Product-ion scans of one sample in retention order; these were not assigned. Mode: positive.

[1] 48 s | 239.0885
<mzs>99.0831 118.0866 129.0559 131.0331 137.0973 149.9861 156.9894 163.0769 175.0916 179.0655 194.0591 196.9687 217.0429 239.0875</mzs>
<intensities>10.5 19.5 13.6 5.6 12.4 6.9 10.8 9.1 10.4 23.0 19.0 10.1 10.4 100.0</intensities>

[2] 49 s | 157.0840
<mzs>95.0517 99.0398 99.0842 112.0873 119.9427 124.9751 126.0645 139.0836 141.0535 143.0310 149.0518 154.9623 157.0855</mzs>
<intensities>9.8 3.2 11.3 23.7 9.3 4.9 6.4 11.9 6.4 6.5 10.7 9.4 100.0</intensities>

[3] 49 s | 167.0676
<mzs>93.0713 105.0341 105.9590 107.0529 107.1005 120.0795 125.0590 141.0933 148.9728 149.1073 151.0735 167.0681</mzs>
<intensities>13.9 13.9 10.0 17.5 10.8 41.3 10.0 8.5 12.7 15.1 10.1 100.0</intensities>

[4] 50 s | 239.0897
<mzs>107.0859 146.0580 149.0586 159.1154 163.0755 181.0795 187.0596 187.1493 193.0657 203.1057 211.1005 221.1150 233.0677 239.0889</mzs>
<intensities>12.9 11.6 12.9 9.6 47.6 22.0 10.0 17.0 10.7 11.4 12.0 19.0 10.0 100.0</intensities>

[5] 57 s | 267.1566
<mzs>99.0803 115.1286 161.1318 166.0831 175.1297 178.0480 184.9899 197.1242 225.1162 231.0529 249.0859 249.1444 251.1850 267.1561</mzs>
<intensities>16.0 7.3 8.8 7.9 8.1 7.1 8.8 12.2 8.4 7.2 7.0 11.6 11.8 100.0</intensities>

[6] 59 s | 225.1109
<mzs>109.1027 120.0808 121.1038 123.0788 149.0964 152.1568 153.1329 162.1322 165.1286 167.1373 191.1485 207.1379 209.1579 225.1106</mzs>
<intensities>9.0 7.9 11.4 7.3 13.3 9.6 7.3 8.6 11.9 8.1 8.9 12.7 17.0 100.0</intensities>

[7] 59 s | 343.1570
<mzs>105.0316 109.1028 131.0689 151.1447 163.0768 164.0795 191.0879 195.1066 209.0761 233.0795 239.1358 309.0749 319.0646 341.1612</mzs>
<intensities>43.3 9.3 8.3 9.6 100.0 33.9 9.7 10.7 9.6 8.8 10.3 9.3 12.8 10.0</intensities>

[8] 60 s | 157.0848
<mzs>94.0724 97.0668 99.0807 110.1057 112.0820 121.0778 134.9521 135.0440 138.0984 139.0735 139.9598 141.0970 146.0417 157.0842</mzs>
<intensities>6.6 13.5 5.9 3.0 4.5 4.9 3.4 7.2 6.0 6.6 5.2 5.7 6.3 100.0</intensities>

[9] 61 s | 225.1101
<mzs>105.0547 121.0825 127.0733 137.0196 143.1036 167.1291 175.0517 179.0722 207.0761 207.1025 207.1485 208.1752 209.0853 225.1097</mzs>
<intensities>9.0 6.6 6.6 7.7 6.7 7.0 8.8 6.7 7.7 10.1 5.8 7.2 6.7 100.0</intensities>

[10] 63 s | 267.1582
<mzs>110.1018 115.0742 153.0546 169.0907 210.1169 216.0841 225.9866 231.1443 239.0380 239.0984 249.1507 251.1791 251.2988 267.1561</mzs>
<intensities>6.1 9.7 5.1 5.8 5.3 6.2 5.9 6.2 7.8 5.2 10.9 5.3 5.8 100.0</intensities>

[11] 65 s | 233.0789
<mzs>95.0496 119.0845 129.0626 130.0551 141.0485 141.1001 151.1119 155.0702 173.0799 209.0575 215.1305 217.1083 217.1384 233.0800</mzs>
<intensities>8.1 4.7 6.2 7.3 5.5 5.1 6.9 11.3 7.8 9.1 11.5 66.3 14.2 100.0</intensities>

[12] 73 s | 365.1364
<mzs>99.0905 115.0752 157.1191 163.0057 167.0328 167.0787 167.1089 179.0698 183.1016 188.0700 205.0947 236.0642 349.2636 365.1393</mzs>
<intensities>10.9 9.5 11.2 8.2 12.6 27.5 9.5 10.5 40.4 79.9 36.4 11.1 8.5 100.0</intensities>

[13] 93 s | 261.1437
<mzs>107.0843 132.1001 157.1418 183.0993 198.1153 200.1226 207.1372 225.1443 226.1407 227.1602 242.0298 243.0339 244.1189 261.1407</mzs>
<intensities>16.3 34.8 10.4 14.5 19.4 11.8 14.1 18.7 10.4 19.7 11.2 14.1 17.1 100.0</intensities>

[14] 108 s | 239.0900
<mzs>105.0354 106.0693 149.0575 163.0736 163.0940 165.0941 179.1045 193.0783 194.0839 197.1257 223.0934 223.1155 227.0560 239.0898</mzs>
<intensities>20.5 8.8 8.7 32.0 11.5 10.6 10.4 9.7 11.9 8.9 8.5 17.3 9.6 100.0</intensities>

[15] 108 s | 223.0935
<mzs>113.0616 131.0668 139.0539 141.0873 157.0861 161.0856 167.1123 187.1299 191.0817 193.0536 205.0812 207.0968 214.0760 223.0943</mzs>
<intensities>2.3 3.1 2.0 2.3 2.5 2.6 3.6 2.6 3.0 2.0 3.4 3.7 3.3 100.0</intensities>

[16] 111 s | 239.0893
<mzs>93.0711 105.0340 117.0880 132.0880 144.0658 163.0767 179.1806 185.1318 193.1276 197.1117 213.0413 221.1456 223.1339 239.0880</mzs>
<intensities>9.3 16.7 7.4 7.4 9.8 30.9 7.3 6.7 10.7 8.1 6.1 6.1 6.1 100.0</intensities>

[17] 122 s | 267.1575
<mzs>115.0754 120.0824 125.0929 151.1462 165.0684 175.1280 185.1120 188.0733 213.1545 222.0749 223.1287 231.1517 251.1649 267.1558</mzs>
<intensities>7.6 6.7 6.3 6.2 6.2 6.5 6.9 7.0 6.5 7.1 7.3 12.4 10.5 100.0</intensities>

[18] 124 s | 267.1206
<mzs>79.0539 129.0679 132.0734 136.0619 157.1001 166.1355 185.0787 203.0716 209.0765 232.1771 249.1443 249.1691 251.1851 267.1194</mzs>
<intensities>7.3 8.3 8.0 6.8 6.9 7.4 7.2 6.8 12.0 10.2 19.0 8.2 6.7 100.0</intensities>

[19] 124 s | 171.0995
<mzs>107.0894 110.1030 111.0082 111.0432 111.0858 111.8970 125.0960 136.0784 142.0588 152.0933 153.0914 154.1164 155.1080 171.1000</mzs>
<intensities>7.0 9.5 5.3 11.9 7.6 3.0 2.8 6.5 17.2 5.9 8.6 7.4 10.9 100.0</intensities>

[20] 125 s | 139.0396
<mzs>84.9591 93.0718 102.9704 108.0555 111.0817 116.0010 120.9820 129.0407 139.0385</mzs>
<intensities>10.8 7.1 28.5 8.6 12.9 2.4 15.7 4.9 100.0</intensities>

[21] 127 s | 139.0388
<mzs>81.0732 84.9578 95.0680 97.0646 102.9700 111.0173 111.0818 120.9800 121.0727 125.0667 139.0376</mzs>
<intensities>3.7 9.4 3.6 2.4 32.2 3.9 9.0 19.4 5.1 6.2 100.0</intensities>

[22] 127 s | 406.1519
<mzs>104.0709 151.0368 157.1259 165.0586 180.0714 207.0303 223.0210 227.0660 233.0762 285.0731 303.0876 304.0887 331.1524 406.1531</mzs>
<intensities>18.0 9.3 11.0 8.5 6.5 6.4 6.7 6.7 7.0 11.4 100.0 13.7 7.0 13.0</intensities>

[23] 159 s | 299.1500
<mzs>102.0906 123.1148 131.0489 149.0591 157.0674 173.0600 185.0593 187.0770 191.1048 203.0704 245.1178 263.1322 297.1232 297.1684</mzs>
<intensities>19.5 15.9 21.0 100.0 16.4 15.4 20.2 18.0 29.9 72.0 91.8 16.3 14.6 48.8</intensities>

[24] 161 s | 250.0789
<mzs>115.0367 119.0821 149.0981 167.1096 175.0927 185.1159 191.1062 193.0649 213.1109 214.1136 231.1240 232.1299 233.1434 250.0811</mzs>
<intensities>22.8 23.3 20.1 41.5 31.1 21.3 29.1 20.5 60.9 21.6 100.0 19.5 25.1 31.2</intensities>

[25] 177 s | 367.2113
<mzs>101.0622 117.0877 157.1206 218.1292 219.1301 223.1317 236.1396 237.1421 349.2036 349.2629 351.2079 365.1491 365.1880 367.2093</mzs>
<intensities>3.2 4.9 3.1 34.0 4.9 3.0 100.0 13.2 3.7 6.2 3.9 7.6 3.0 52.4</intensities>

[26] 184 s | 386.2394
<mzs>103.0744 147.1018 177.1143 205.1081 316.1311 329.1309 333.1344 341.2185 342.2210 359.2247 367.2589 369.2097 371.2159 386.2380</mzs>
<intensities>25.5 8.5 10.2 6.8 11.1 6.9 5.8 32.2 8.4 6.1 13.8 9.7 8.3 100.0</intensities>

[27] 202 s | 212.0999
<mzs>105.0331 106.0362 149.0596 150.0631</mzs>
<intensities>32.2 2.4 100.0 10.7</intensities>

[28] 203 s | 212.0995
<mzs>105.0332 106.0365 149.0594 150.0636</mzs>
<intensities>31.2 2.1 100.0 11.3</intensities>

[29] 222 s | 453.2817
<mzs>125.0592 173.0840 209.1153 225.1437 235.0938 239.0903 245.1372 335.1443 337.1582 433.2602 435.2718 450.2522 451.2651 453.2815</mzs>
<intensities>2.2 2.2 2.8 2.3 3.4 7.7 3.5 2.9 2.0 5.2 6.7 2.1 54.3 100.0</intensities>

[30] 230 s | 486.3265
<mzs>103.0734 107.0850 147.0994 213.1210 247.0905 277.1230 281.1854 440.2449 441.2444 453.2831 483.2596 484.2548 484.3099 486.3246</mzs>
<intensities>27.4 11.8 9.9 11.1 10.8 15.3 11.4 25.8 12.1 13.1 23.7 26.0 11.1 100.0</intensities>

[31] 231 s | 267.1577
<mzs>97.0647 99.0459 127.0729 161.0931 167.1022 171.1089 183.1000 248.0773 249.1476 250.1414 251.1739 259.0901 265.1419 267.1562</mzs>
<intensities>4.3 4.1 5.4 5.1 5.2 4.5 10.6 4.4 14.7 6.7 5.0 4.4 5.5 100.0</intensities>

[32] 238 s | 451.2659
<mzs>151.0759 233.0811 239.0923 251.1245 263.1639 333.1682 335.1842 393.2248 413.2167 415.1765 415.2367 433.2513 449.2480 451.2677</mzs>
<intensities>5.4 5.0 5.2 7.1 3.7 3.6 5.9 6.7 4.5 4.3 5.0 4.9 36.0 100.0</intensities>

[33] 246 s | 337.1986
<mzs>122.0691 126.0956 155.1082 157.1184 167.0731 167.1102 179.1033 197.1185 291.1539 319.1772 321.1892 335.1825 335.2223 337.1984</mzs>
<intensities>1.2 1.2 2.0 1.3 1.5 1.9 1.2 1.7 1.8 1.3 1.3 9.0 6.4 100.0</intensities>

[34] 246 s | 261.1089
<mzs>95.0829 99.0826 149.1296 187.0740 197.1162 207.1387 208.1377 209.1490 215.1229 225.1441 227.1604 228.1659 245.1872 261.1125</mzs>
<intensities>10.1 15.1 7.8 12.8 7.4 16.2 9.1 9.6 9.7 10.1 15.3 7.0 7.4 100.0</intensities>

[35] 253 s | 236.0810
<mzs>111.0816 145.0173 155.0704 159.0704 163.0294 176.0775 181.0404 181.0625 185.0134 203.0240 214.0872 218.1064 221.0372 236.0812</mzs>
<intensities>2.8 4.7 12.1 2.2 5.2 1.9 2.5 4.5 2.8 2.5 3.8 2.6 2.0 100.0</intensities>

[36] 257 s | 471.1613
<mzs>99.0428 183.1019 189.1063 193.0499 233.0759 261.1098 262.1113 303.1334 319.1465 417.2356 436.2745 468.2625 469.2328 471.1623</mzs>
<intensities>12.4 13.0 11.7 10.8 11.3 41.2 10.4 15.8 10.3 10.4 10.8 11.4 11.1 100.0</intensities>

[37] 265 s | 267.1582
<mzs>95.0847 109.0638 115.0764 143.0966 147.0762 208.1886 209.1190 213.1259 231.1533 249.1509 249.1970 251.1864 258.0857 267.1561</mzs>
<intensities>6.1 3.9 4.3 3.8 3.9 3.9 5.1 4.8 5.0 6.2 4.2 8.1 4.5 100.0</intensities>

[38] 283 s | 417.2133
<mzs>129.0554 155.0686 173.0814 189.1122 217.1094 227.1335 229.1454 245.1370 345.1566 383.2490 399.2380 400.2471 415.2451 417.2135</mzs>
<intensities>13.6 36.9 46.3 12.1 10.5 11.7 14.8 11.5 9.8 12.5 20.6 13.1 9.0 100.0</intensities>

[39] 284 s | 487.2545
<mzs>125.0946 135.0788 137.0944 161.0969 171.1026 189.1145 209.1527 227.1287 228.1310 245.1374 299.1471 469.2433 470.2430 485.3097</mzs>
<intensities>18.0 7.4 11.7 8.7 9.1 13.0 10.4 100.0 15.3 39.6 28.3 91.6 40.6 9.6</intensities>

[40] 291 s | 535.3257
<mzs>184.0701 189.1106 245.1414 309.1721 335.1851 419.2432 420.2439 477.2815 515.2839 517.3162 518.3220 519.3170 533.3082 535.3245</mzs>
<intensities>11.7 9.2 8.5 10.8 14.8 24.4 8.3 17.7 8.7 7.6 16.9 9.3 55.2 100.0</intensities>

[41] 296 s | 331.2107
<mzs>95.0849 105.0327 111.0949 149.0592 177.1651 189.1110 277.2202 278.2132 279.1908 295.2295 313.2023 313.2362 329.1942 331.2066</mzs>
<intensities>5.3 11.0 5.0 100.0 4.9 4.8 4.9 5.8 7.7 13.4 7.9 6.6 5.3 63.6</intensities>

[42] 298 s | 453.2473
<mzs>145.1054 167.1048 171.1031 179.1055 193.1245 227.1247 239.0851 241.1573 245.1414 267.1613 421.2586 437.2563 451.2633 453.2460</mzs>
<intensities>5.3 6.1 5.4 9.0 5.3 6.2 8.1 5.1 6.7 9.5 6.2 6.0 45.7 100.0</intensities>

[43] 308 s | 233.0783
<mzs>97.0644 101.0605 115.0743 129.0498 139.0734 151.1370 169.0861 173.0810 189.1415 197.1381 199.1350 205.0911 217.1079 233.0779</mzs>
<intensities>5.5 5.1 5.1 5.2 3.9 4.3 4.3 26.5 4.3 5.6 4.3 4.9 56.1 100.0</intensities>

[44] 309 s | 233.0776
<mzs>101.0678 111.0454 129.1295 131.9700 139.0748 147.0751 155.0705 173.0804 216.1331 217.1062 217.1426 217.1797 225.1075 233.0783</mzs>
<intensities>9.1 6.5 7.4 7.1 6.5 5.6 7.6 27.0 11.2 82.4 10.7 3.7 9.1 100.0</intensities>

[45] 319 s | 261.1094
<mzs>99.0440 113.0591 143.1056 151.1126 151.1348 165.0862 207.1363 209.1501 225.1099 225.1465 227.1590 243.1575 245.1770 261.1084</mzs>
<intensities>5.1 5.6 7.5 5.0 5.0 5.0 7.3 10.1 4.9 11.9 15.7 5.0 8.4 100.0</intensities>

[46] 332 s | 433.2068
<mzs>111.0422 155.0702 156.0747 173.0802 208.1005 217.1084 218.1084 261.1289 316.1450 389.1825 415.2511 431.2337 431.2728 433.2078</mzs>
<intensities>24.7 100.0 12.1 78.9 25.4 57.9 11.2 13.9 18.0 27.2 9.5 13.2 7.7 25.2</intensities>

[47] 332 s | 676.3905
<mzs>184.0732 189.1158 227.1253 283.1581 365.1376 397.2239 416.2389 453.2489 623.3470 641.3553 673.3564 674.3983 674.5026 676.3942</mzs>
<intensities>35.7 37.3 86.7 32.5 36.4 51.4 32.6 62.7 79.9 44.8 30.3 40.0 35.8 100.0</intensities>

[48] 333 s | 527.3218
<mzs>227.1274 261.1812 339.2180 355.2096 369.2209 385.2242 399.2417 489.3257 507.3625 509.3186 510.3137 525.2927 525.3297 527.3193</mzs>
<intensities>72.6 33.8 40.6 37.5 39.1 100.0 44.5 32.3 39.2 50.0 34.3 44.0 38.9 99.7</intensities>

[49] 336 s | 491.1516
<mzs>105.0330 149.0591 150.0615 160.9928 178.9992 215.0238 285.0634 334.0954 335.0982 371.0746 389.0960 475.1052 476.1105 489.2899</mzs>
<intensities>15.5 22.1 4.0 6.5 3.8 6.7 5.4 100.0 13.7 8.3 6.9 21.5 5.5 4.4</intensities>

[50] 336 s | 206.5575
<mzs>105.0322 106.0359 117.9563 159.0772 160.9883 179.0045 195.0515 197.0132 198.0245 200.9794 205.0547</mzs>
<intensities>100.0 4.3 4.5 5.4 6.7 8.3 8.9 14.1 5.2 3.3 6.0</intensities>

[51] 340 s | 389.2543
<mzs>111.0801 125.0965 189.1140 201.1488 202.1503 206.0755 227.1275 228.1118 245.1405 246.1415 371.2399 372.2419 387.2280 389.2531</mzs>
<intensities>11.0 10.8 19.5 100.0 7.6 7.1 51.1 9.8 54.8 15.6 66.6 19.3 16.8 68.5</intensities>

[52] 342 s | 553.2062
<mzs>125.0953 135.1182 175.1127 193.1259 195.0984 239.0884 291.1921 337.1044 338.1085 393.2395 507.2522 538.3449 551.3221 551.3622</mzs>
<intensities>7.5 5.5 5.0 4.9 5.0 7.7 6.2 100.0 26.8 7.3 5.2 4.9 10.3 13.9</intensities>

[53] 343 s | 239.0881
<mzs>87.0451 97.1028 99.0428 105.0370 135.0427 135.0790 141.0905 163.0737 166.0784 201.1219 221.1171 221.1815 223.1676 239.0896</mzs>
<intensities>6.8 7.8 6.8 8.4 6.1 5.7 4.9 29.4 6.3 5.2 7.0 6.7 4.6 100.0</intensities>

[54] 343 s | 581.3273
<mzs>193.1232 265.1429 267.1563 268.1622 337.1029 337.1970 338.1068 393.2315 409.2269 543.3511 561.3434 578.3342 579.3428 581.3284</mzs>
<intensities>5.5 5.6 28.8 6.3 29.5 5.5 8.7 8.9 10.9 6.5 5.0 8.2 38.6 100.0</intensities>

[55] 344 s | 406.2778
<mzs>105.0671 125.0947 157.1276 171.1005 189.1114 201.1489 227.1279 228.1308 245.1402 249.1448 371.2440 372.2462 372.2881 373.2550</mzs>
<intensities>3.5 13.1 4.7 13.7 19.2 40.3 61.7 10.4 43.8 4.9 100.0 33.3 7.5 5.5</intensities>

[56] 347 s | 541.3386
<mzs>125.0951 189.1097 209.1196 227.1315 277.1808 293.2102 353.2300 369.2269 399.2381 505.3363 521.3129 523.3719 539.3105 541.3353</mzs>
<intensities>67.9 47.1 19.9 42.8 26.1 25.5 23.2 34.9 81.2 20.5 21.9 27.5 27.6 100.0</intensities>

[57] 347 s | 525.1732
<mzs>143.1083 151.1177 155.1022 187.1142 191.1412 203.1788 227.1233 261.1856 337.1070 471.3451 507.3643 523.3244 523.3581 525.1715</mzs>
<intensities>4.3 3.5 3.4 3.2 3.2 4.4 3.3 3.4 6.4 3.4 3.8 12.6 7.5 100.0</intensities>

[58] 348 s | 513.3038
<mzs>143.1084 165.1259 173.1315 209.1534 227.1701 307.1956 349.1964 467.2604 468.2663 469.2702 479.2977 511.2722 511.3372 513.3002</mzs>
<intensities>4.0 4.2 4.0 4.6 4.5 5.0 4.1 100.0 17.2 5.5 5.3 4.2 31.2 81.4</intensities>

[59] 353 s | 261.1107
<mzs>125.0937 158.0926 160.0960 185.1228 191.1477 205.0589 208.1460 209.1566 225.1486 226.1541 227.1259 228.1334 259.2859 261.1107</mzs>
<intensities>4.9 4.9 6.6 11.3 5.4 5.7 5.7 7.3 7.6 7.1 5.8 5.0 5.2 100.0</intensities>

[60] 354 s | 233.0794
<mzs>155.0779 181.1226 199.1010 204.0756 215.1295 217.1064 217.1474 218.1064 233.0766</mzs>
<intensities>5.3 4.7 3.6 5.0 3.3 49.2 2.5 5.3 100.0</intensities>

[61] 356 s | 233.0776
<mzs>101.0597 105.0313 111.0444 119.0839 121.0992 155.0698 169.1216 171.1454 199.0950 212.0721 212.9776 217.1068 218.1190 233.0770</mzs>
<intensities>29.6 6.1 7.7 6.2 6.1 11.1 5.6 6.1 7.0 5.6 6.5 54.4 7.4 100.0</intensities>

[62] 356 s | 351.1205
<mzs>89.0625 139.0449 157.1200 243.0904 245.0814 271.1985 275.1854 315.2044 317.2502 333.2001 335.2169 349.1998 349.2345 351.1194</mzs>
<intensities>9.0 9.9 11.8 8.7 10.3 8.8 7.9 9.4 8.5 9.7 9.8 43.4 33.3 100.0</intensities>

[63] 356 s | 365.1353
<mzs>97.0671 101.0622 121.1010 151.0972 199.1565 233.1715 266.1536 277.2196 319.1881 345.1672 349.2489 358.1931 363.2381 365.1348</mzs>
<intensities>5.8 5.9 6.5 9.9 6.2 6.5 8.3 7.8 6.9 9.9 8.5 5.8 11.3 100.0</intensities>

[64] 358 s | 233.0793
<mzs>95.0860 105.0676 106.0731 111.0427 123.0774 136.0829 141.0564 149.0652 191.0971 215.1269 216.0877 216.1375 217.1081 233.0778</mzs>
<intensities>6.5 5.6 4.9 4.7 4.2 4.3 3.9 3.8 5.7 4.4 3.9 5.9 52.6 100.0</intensities>

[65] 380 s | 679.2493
<mzs>184.0710 337.1050 338.1097 365.1348 366.1384 677.3754 677.4344</mzs>
<intensities>2.3 30.2 5.6 100.0 20.4 3.6 2.6</intensities>

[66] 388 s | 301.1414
<mzs>97.0996 124.1206 135.1164 157.0799 174.0985 175.1082 179.1801 231.0536 246.2456 249.1469 254.2263 255.0876 299.1996 299.2491</mzs>
<intensities>80.1 61.1 74.0 71.0 66.4 67.2 100.0 64.9 71.0 64.9 89.3 60.3 64.9 58.0</intensities>

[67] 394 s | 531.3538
<mzs>189.1120 201.1453 227.1274 245.1378 343.2506 369.2261 370.2286 371.2432 387.2391 495.3375 513.3484 514.3477 529.3436 531.3597</mzs>
<intensities>24.2 21.4 31.5 25.9 40.6 43.0 21.3 45.2 57.0 27.6 56.2 28.0 41.0 100.0</intensities>

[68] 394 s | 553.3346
<mzs>193.1218 209.1191 227.1260 291.1964 337.1119 343.2516 365.2297 393.2249 409.2188 535.3177 550.3393 551.3358 551.8245 553.3355</mzs>
<intensities>9.5 5.7 9.4 9.5 10.3 5.4 15.3 6.8 16.2 5.6 5.3 32.4 6.9 100.0</intensities>

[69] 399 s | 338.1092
<mzs>123.0806 128.0619 135.1158 149.1324 152.0999 193.1195 237.1470 279.1231 279.2470 290.2126 292.2208 314.1627 319.2880 338.1087</mzs>
<intensities>6.7 7.1 6.1 7.8 6.1 8.0 9.4 6.8 7.4 6.4 7.6 6.7 6.5 100.0</intensities>

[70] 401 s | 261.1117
<mzs>101.0615 105.0728 167.1035 180.0186 200.1376 203.1499 204.0321 207.1294 217.0197 227.1590 233.2300 243.1320 243.1610 261.1109</mzs>
<intensities>10.7 7.3 5.9 7.0 6.0 6.3 7.8 6.0 6.4 12.0 4.4 5.3 8.3 100.0</intensities>

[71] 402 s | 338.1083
<mzs>101.0597 101.0934 107.0845 121.0666 133.0989 165.0510 185.0439 185.0982 251.1256 277.2571 279.0627 279.1211 319.2892 338.1084</mzs>
<intensities>7.3 5.8 6.1 6.2 5.8 10.3 7.0 7.3 7.1 6.2 6.0 7.3 7.2 100.0</intensities>

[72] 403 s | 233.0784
<mzs>86.1057 111.0414 173.0844 175.0609 196.0349 199.1684 217.1094 217.1367 218.1056 233.0766</mzs>
<intensities>5.2 6.6 6.0 5.4 5.4 4.2 18.7 5.9 5.5 100.0</intensities>

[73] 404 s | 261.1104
<mzs>95.0848 101.0601 109.0646 131.0665 163.1571 169.0891 187.0736 209.2206 225.1471 243.1597 245.1805 246.1412 259.2848 261.1100</mzs>
<intensities>16.8 11.6 9.0 13.8 11.8 13.2 12.3 10.5 13.0 21.9 10.9 9.0 11.6 100.0</intensities>

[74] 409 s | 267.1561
<mzs>95.0852 107.0845 111.1183 155.1444 185.1544 195.1090 213.1053 215.1618 225.1400 249.1483 250.2141 251.1221 251.1826 267.1565</mzs>
<intensities>3.9 3.8 3.9 4.7 4.8 2.7 3.8 3.5 2.7 17.3 2.7 3.1 8.6 100.0</intensities>

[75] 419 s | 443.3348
<mzs>179.0695 259.0336 287.1026 315.0994 333.1103 343.1670 389.1701 443.3343</mzs>
<intensities>1.1 1.1 0.5 3.0 0.7 0.8 1.8 100.0</intensities>

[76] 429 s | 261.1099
<mzs>125.0967 127.1118 135.0789 153.0921 175.1492 199.1319 207.0998 207.1363 215.0868 218.1383 227.1674 242.0343 259.1754 259.2526</mzs>
<intensities>49.6 100.0 77.3 77.3 55.5 56.3 63.9 94.1 52.1 65.5 71.4 64.7 67.2 98.3</intensities>

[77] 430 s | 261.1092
<mzs>107.9676 123.0414 123.0827 135.0580 155.0658 207.1383 225.1507 227.1328 227.1647 243.1651 245.0967 261.1080</mzs>
<intensities>7.2 8.8 4.1 8.6 5.5 3.0 18.6 5.5 17.8 7.7 8.3 100.0</intensities>

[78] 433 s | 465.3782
<mzs>97.1033 101.0656 133.0854 134.0901 157.1181 177.1108 205.1896 215.1367 247.1194 271.2613 283.1685 355.2504 463.3095 465.3838</mzs>
<intensities>38.8 39.6 74.2 28.8 26.0 38.6 30.6 28.6 24.4 42.9 56.6 58.7 81.7 100.0</intensities>

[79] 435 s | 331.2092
<mzs>97.1057 105.0328 109.1030 131.0904 149.0594 150.0636 163.1010 237.1528 240.2729 266.9656 279.2476 313.2903 329.1906 331.2097</mzs>
<intensities>3.5 4.0 3.6 3.9 100.0 10.5 3.9 4.4 3.7 3.1 3.4 6.5 12.1 79.7</intensities>

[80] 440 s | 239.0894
<mzs>107.0891 125.0558 125.0946 163.0746 221.0776 239.0912</mzs>
<intensities>7.9 3.9 6.4 23.0 3.1 100.0</intensities>

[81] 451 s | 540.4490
<mzs>125.0593 133.0908 177.1134 221.1370 233.1770 285.2802 327.1992 337.1107 383.2955 523.4203 524.4234 525.4272 538.3661 540.4449</mzs>
<intensities>6.2 6.8 13.0 7.0 6.5 6.2 11.6 7.2 6.0 64.2 21.3 5.4 6.4 100.0</intensities>

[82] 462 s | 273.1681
<mzs>86.0674 123.1262 137.0598 138.0323 196.1549 205.1292 207.2115 220.1359 228.1677 255.1539 257.2356 271.1478 271.2176 273.1656</mzs>
<intensities>5.2 6.1 3.6 8.0 5.2 6.5 4.6 6.5 4.8 6.5 10.2 4.2 6.6 100.0</intensities>

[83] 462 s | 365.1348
<mzs>113.0782 117.0900 133.0890 151.0983 158.9637 239.0898 275.2016 300.8051 305.2531 347.3186 349.2626 363.1853 363.2171 365.1348</mzs>
<intensities>3.0 3.1 2.5 10.2 2.5 3.4 2.6 2.6 3.0 8.4 7.1 2.6 6.4 100.0</intensities>

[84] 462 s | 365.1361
<mzs>85.1007 115.0776 117.0936 151.0996 157.1160 158.9590 162.9979 271.1797 279.1208 319.2949 347.3165 349.2617 363.2785 365.1364</mzs>
<intensities>3.3 3.1 6.5 7.5 4.3 3.1 3.1 4.0 3.5 3.1 11.2 10.7 3.4 100.0</intensities>

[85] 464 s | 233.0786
<mzs>95.0690 107.9642 109.1001 111.0428 129.0563 155.0724 173.0775 184.1129 190.1543 199.1316 215.1150 217.1050 217.1726 233.0775</mzs>
<intensities>5.6 4.0 4.6 5.7 3.8 5.1 7.0 6.4 3.3 3.5 7.7 4.3 4.1 100.0</intensities>

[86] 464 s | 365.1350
<mzs>101.0638 111.1131 116.0456 117.0935 135.1042 184.9838 243.1028 323.2433 330.3043 347.3073 363.1763 363.2445 363.2962 365.1363</mzs>
<intensities>3.4 3.4 3.5 5.3 2.8 2.9 5.1 4.1 3.3 5.0 3.4 6.4 3.6 100.0</intensities>

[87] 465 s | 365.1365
<mzs>115.0818 121.1037 157.1202 159.1147 226.9579 247.1451 320.3271 347.3120 349.2613 363.1726 363.2036 363.2510 363.3003 365.1343</mzs>
<intensities>4.5 2.6 10.2 2.5 2.6 3.0 3.9 3.5 3.7 3.4 4.3 5.0 2.5 100.0</intensities>

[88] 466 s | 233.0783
<mzs>99.0776 116.9574 151.0725 155.0687 171.1145 173.0983 184.9667 192.1154 199.1424 215.0933 215.1229 217.1071 233.0786</mzs>
<intensities>3.1 3.7 2.7 2.6 2.8 3.0 3.3 3.5 5.5 1.9 2.8 17.3 100.0</intensities>

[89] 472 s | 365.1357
<mzs>99.0804 123.1189 165.0841 216.1730 233.1769 243.1039 247.0082 248.0938 263.2405 303.0750 321.1744 347.2790 363.2250 365.1360</mzs>
<intensities>2.7 3.7 3.7 3.0 5.5 2.8 3.5 2.6 3.8 3.5 2.7 4.1 4.2 100.0</intensities>

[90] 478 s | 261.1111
<mzs>127.0752 137.0631 139.0766 139.1124 166.0967 166.1321 179.0667 183.1089 183.1359 193.0875 226.1522 227.1638 240.0012 261.1091</mzs>
<intensities>6.0 6.1 5.2 7.1 5.2 4.7 5.4 5.9 6.0 5.7 8.5 10.1 4.6 100.0</intensities>

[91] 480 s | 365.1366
<mzs>133.0983 137.1373 163.0742 165.1319 249.1625 291.2317 301.1749 305.1823 346.3091 347.2543 348.3177 349.2597 363.2013 365.1349</mzs>
<intensities>2.3 2.7 2.7 2.9 2.6 3.9 2.4 2.5 2.2 2.4 2.2 6.3 3.4 100.0</intensities>

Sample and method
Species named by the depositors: Homo sapiens
Instrument: maXis
Preparation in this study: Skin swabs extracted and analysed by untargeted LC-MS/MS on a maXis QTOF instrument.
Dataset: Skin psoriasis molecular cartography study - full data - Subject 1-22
